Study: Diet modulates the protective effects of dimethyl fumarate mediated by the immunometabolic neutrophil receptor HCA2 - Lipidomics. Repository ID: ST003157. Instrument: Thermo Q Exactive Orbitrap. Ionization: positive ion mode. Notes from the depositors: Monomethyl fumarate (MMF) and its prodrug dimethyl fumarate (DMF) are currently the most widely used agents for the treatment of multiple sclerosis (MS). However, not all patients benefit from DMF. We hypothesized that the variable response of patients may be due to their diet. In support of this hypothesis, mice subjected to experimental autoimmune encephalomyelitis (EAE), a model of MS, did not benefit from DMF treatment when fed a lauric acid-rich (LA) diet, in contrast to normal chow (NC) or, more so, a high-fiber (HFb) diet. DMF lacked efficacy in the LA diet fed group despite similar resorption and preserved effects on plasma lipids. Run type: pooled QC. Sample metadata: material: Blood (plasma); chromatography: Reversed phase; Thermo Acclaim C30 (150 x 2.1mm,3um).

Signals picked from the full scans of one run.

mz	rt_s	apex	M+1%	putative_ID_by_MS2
1717.517	1243	1.4e7	119
1730.524	1243	1.1e7	-
1756.541	1243	1.1e7	-
577.519	1245	2.0e8	39
796.739	1245	9.8e7	55	TG 46:0, C49H94O6 [M+NH4]+
1705.522	1245	8.2e7	118
1679.507	1245	4.6e7	104
1686.557	1245	4.2e7	123
1653.491	1245	2.8e7	121
1684.460	1245	2.2e7	137
1713.581	1245	1.8e7	-
1782.556	1245	1.6e7	-
874.787	1248	3.8e9	62
900.801	1248	1.9e9	62
601.519	1248	3.0e8	42	C39H70O5 [M+H-H2O]+
575.503	1248	2.3e8	42
879.741	1248	1.7e8	60	C55H100O6 [M+Na]+
1731.538	1248	1.4e8	123
1757.553	1248	9.0e7	124
1736.490	1248	6.5e7	122
1762.506	1248	4.4e7	122
1710.473	1248	3.7e7	121
551.504	1248	3.6e7	43
1783.567	1248	3.0e7	132
857.760	1248	2.9e7	57
1788.522	1250	1.8e7	119
905.756	1253	1.0e8	61
599.503	1253	1.4e7	-
627.535	1253	1.1e7	51
926.817	1256	4.7e8	66
862.787	1256	1.2e8	61
931.772	1256	5.9e7	66	C59H104O6 [M+Na]+
836.771	1256	3.8e7	58	TG 49:1, C52H98O6 [M+NH4]+
688.603	1256	2.2e7	59	CE 20:5, C47H74O2 [M+NH4]+
867.741	1256	1.6e7	-
563.503	1256	9.6e6	-	C36H67O4+
952.832	1259	2.0e8	67	TG 58:6, C61H106O6 [M+NH4]+
888.802	1259	1.0e8	62
978.848	1259	5.1e7	68
914.817	1259	2.9e7	67	TG 55:4, C58H104O6 [M+NH4]+
957.788	1259	2.9e7	65
810.755	1259	1.3e7	53
955.842	1259	1.2e7	-	C60H111N2O6+
894.760	1259	1.0e7	-
714.619	1262	8.1e8	54
719.574	1262	1.5e8	57
1412.207	1262	7.6e7	51
697.592	1262	2.1e7	55
1604.357	1262	1.3e7	100
603.535	1264	3.7e8	45	C39H72O5 [M+H-H2O]+
907.771	1264	1.4e8	60
1735.570	1264	1.1e8	125
1574.390	1264	2.8e7	65
876.892	1264	2.6e7	-
1578.341	1264	1.7e7	100
876.803	1267	4.3e9	60
902.817	1267	1.7e9	64
850.787	1267	1.0e9	61
577.519	1267	5.4e8	43
881.756	1267	2.4e8	59	C55H102O6 [M+Na]+
824.770	1267	1.4e8	55
551.503	1267	8.4e7	40	C35H67O4+
1740.524	1267	8.1e7	124
855.742	1267	6.5e7	54
1709.554	1267	5.0e7	-
1761.585	1267	4.5e7	130
1766.538	1267	3.9e7	131
1714.508	1267	3.6e7	-
629.551	1267	1.5e7	44
1792.553	1267	1.5e7	108
859.775	1267	1.5e7	47	C55H102O6 [M+H]+
1717.520	1267	1.2e7	-
928.832	1270	2.9e8	65
664.603	1270	5.5e7	46	CE 18:3, C45H74O2 [M+NH4]+
954.847	1270	5.4e7	70
933.786	1270	2.3e7	68
669.558	1270	1.1e7	-
829.726	1270	9.6e6	60
1337.189	1273	6.9e7	107
1554.341	1273	9.7e6	102
1550.389	1273	9.4e6	-
690.619	1275	2.1e9	52	CE 20:4, C47H76O2 [M+NH4]+
369.351	1275	1.6e9	29	C27H45+
1363.205	1275	1.5e9	104
673.592	1275	7.3e7	49
890.817	1275	5.6e7	61	TG 53:2, C56H104O6 [M+NH4]+
1041.936	1275	3.8e7	80
2035.786	1275	3.4e7	162
864.801	1275	2.8e7	59	TG 51:1, C54H102O6 [M+NH4]+
695.573	1278	3.4e8	52
1368.156	1278	8.0e7	112
916.832	1278	2.2e7	75	TG 55:3, C58H106O6 [M+NH4]+
2040.737	1278	1.3e7	158
838.786	1278	9.9e6	60	TG 49:0, C52H100O6 [M+NH4]+
1389.218	1281	7.4e7	107
942.850	1281	9.4e6	60	TG 57:4, C60H108O6 [M+NH4]+
904.833	1284	7.4e8	64	TG 54:2, C57H106O6 [M+NH4]+
930.848	1284	2.3e8	65
716.634	1284	1.4e8	53
909.788	1284	8.8e7	65
